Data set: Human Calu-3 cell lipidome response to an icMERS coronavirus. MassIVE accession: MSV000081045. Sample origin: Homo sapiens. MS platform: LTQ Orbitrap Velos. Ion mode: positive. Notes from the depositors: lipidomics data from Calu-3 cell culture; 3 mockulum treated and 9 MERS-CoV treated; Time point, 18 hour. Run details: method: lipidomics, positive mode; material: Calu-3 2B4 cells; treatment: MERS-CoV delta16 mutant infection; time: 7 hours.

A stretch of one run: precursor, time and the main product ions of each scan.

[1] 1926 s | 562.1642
562.1629 999
502.3332 288
104.1068 224
334.2372 85
461.2641 81
184.0728 80
361.2829 75
306.9455 69
296.9505 65
503.3391 61
102.9346 52
446.7530 51
138.8841 51
256.8328 46
131.8831 46
216.8475 45
114.9311 43
501.1838 43
169.9833 41

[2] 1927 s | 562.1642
544.5652 999
543.5277 652
502.4307 434
517.4579 241
361.4059 222
516.4907 195
501.5336 187
504.4534 171
500.5769 154
545.5060 138
499.6970 128
487.5275 97
255.1999 81
553.8012 81
475.3647 81
334.3338 71
520.5411 70
463.3514 66
421.5110 62
515.6517 62
503.6599 62
527.5870 61
420.1822 58
525.5844 54
526.4280 52
251.1777 50
519.4949 50
223.1218 47
277.2487 45
318.1524 45
480.5724 45
505.4633 43
405.4959 43
546.1987 42
419.4665 40
447.3906 39

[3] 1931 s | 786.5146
184.0840 999
768.6254 568
727.5103 459
769.5884 270
730.4461 225
433.4781 213
645.7310 170
601.5884 166
728.5029 141
743.5721 141
502.4792 141
726.0378 119
663.6718 77
568.4448 76
503.3005 76
751.7012 62
742.6624 62
603.6474 61
750.6822 61
729.1521 57
710.6392 52
724.9244 46
198.8944 46
689.6752 44
777.5734 43
741.6986 41
443.0422 39
712.8972 38
674.1825 38
662.5726 37
480.2497 36
757.0428 36
681.3426 34
764.5569 33
526.3951 32
745.5562 32

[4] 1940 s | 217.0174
156.9783 999
199.0236 751
173.0730 692
155.0264 476
175.9950 295
175.0753 159
111.0604 144
200.2044 101
159.1385 98
115.1401 80
129.1058 53
147.1359 48
95.0211 47
189.0858 41
198.0507 36
149.0869 29
83.0738 26
157.9295 25
99.0222 22
87.0399 21
160.1538 18
62.9051 18
88.9987 17
171.0935 15
72.0978 15
170.1025 10

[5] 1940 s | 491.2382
224.9792 999
491.2400 633
489.2243 416
223.9784 219
487.2084 115
184.8891 78
184.0735 76
184.9858 66
208.9840 59
124.9999 58
222.9769 53
488.2207 52
206.9768 35
207.9757 34
210.1852 32
329.2436 28
263.2370 26
164.9212 23
486.2056 22
142.9386 22
97.1009 16
371.1839 16
109.1020 15
473.2292 14
95.0856 14
149.1338 12
156.1822 11
123.1179 11

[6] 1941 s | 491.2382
473.4431 999
489.3512 434
474.4482 242
184.9481 203
431.4723 199
433.4986 195
472.4644 152
207.0256 135
455.4312 123
435.3924 102
488.3535 92
429.4356 82
329.3203 80
371.2849 69
210.1429 66
265.3041 62
487.2965 62
403.4258 61
482.3767 60
125.0110 54
460.4616 47
389.3616 47
445.5175 46
417.3634 42
447.5150 41
420.4554 40
387.2359 40
184.0370 39
374.3679 39
401.3917 38
379.3009 38
383.2527 38
307.0784 36
164.9899 35
375.3416 33
151.1321 29

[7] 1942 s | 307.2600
289.2549 999
249.1535 204
290.2215 131
247.2650 120
163.0737 118
251.1700 87
123.0873 85
264.2117 74
266.0962 70
271.3337 70
193.0358 69
265.2305 69
167.0247 64
177.1899 63
151.1432 61
263.2541 60
250.1064 59
137.1395 57
207.2202 57
195.2042 56
165.2089 55
149.1019 53
248.1793 50
211.1023 48
235.2040 45
246.2568 44
125.1095 43
185.2030 39
209.1654 39
272.2616 38
251.8303 38
291.3303 37
139.0140 37
267.0532 37
109.1273 35
175.1408 33

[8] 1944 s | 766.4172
707.5651 999
749.5445 601
748.6011 431
184.0186 313
668.5488 308
482.1512 176
625.5450 168
706.5774 152
736.4144 127
747.4985 126
731.5041 122
708.5410 120
730.5775 98
583.5514 86
705.8994 74
548.4184 72
480.2213 71
481.1855 68
393.9861 65
623.8083 64
713.2661 62
683.0530 61
413.2609 58
522.8145 57
666.0365 55
723.5450 54
634.1469 50
704.7098 50
377.2595 49
365.2843 46
757.9074 46
435.2567 45
291.2675 45
526.2259 44
659.6157 44
561.5190 41

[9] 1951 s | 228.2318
210.1534 999
211.1742 929
128.0239 489
168.1601 371
186.1263 346
193.1419 326
170.1047 208
88.0619 188
192.1815 169
191.1744 100
151.1600 77
183.2241 76
102.0464 75
113.0428 72
152.0578 70
112.1420 63
182.1884 58
142.1694 58
144.0908 56
116.0433 51
130.0360 49
153.1208 48
172.1488 47
155.0722 45
114.0815 43
185.0604 42
154.0245 41
58.0386 40
224.0618 36
137.0273 35
124.0493 31
167.0915 30
97.8890 29
128.9094 28
142.9289 26
126.0331 22

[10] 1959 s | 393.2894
281.1345 999
149.9312 792
148.8973 758
280.1464 620
375.3299 523
150.9667 491
113.0669 300
393.2950 230
335.3782 220
166.9517 208
114.1124 208
71.0652 178
279.1470 170
263.1310 160
168.0397 149
262.2368 116
169.0074 108
376.2702 86
72.0868 71
115.1477 64
261.1800 52
123.0984 48
219.1737 48
109.0745 42
357.3118 42
333.2935 39
291.3344 38
337.1256 32
273.2960 24
165.1253 23
309.0626 19
239.2265 18
277.2976 18
125.1282 17
295.3121 17
251.1688 16

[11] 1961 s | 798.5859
780.5720 999
613.6528 296
739.6954 254
781.6196 236
738.7496 235
599.6217 200
711.5136 170
740.7579 161
657.6284 142
413.3672 131
700.6512 121
713.3691 117
668.5131 108
762.5912 98
208.0061 97
755.5305 97
771.9476 93
737.0688 92
591.6353 90
492.2214 76
392.2900 74
716.7380 74
714.3976 72
756.4765 72
763.8240 71
538.5682 71
184.0169 68
669.7125 61
782.4273 61
502.3030 60
712.4556 59
465.1965 56
721.6351 54
558.4536 53
768.6702 52
414.4352 51

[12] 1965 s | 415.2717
415.2725 999
302.1448 903
301.1412 414
303.1473 149
189.0162 148
171.0054 81
190.0192 78
172.0088 40
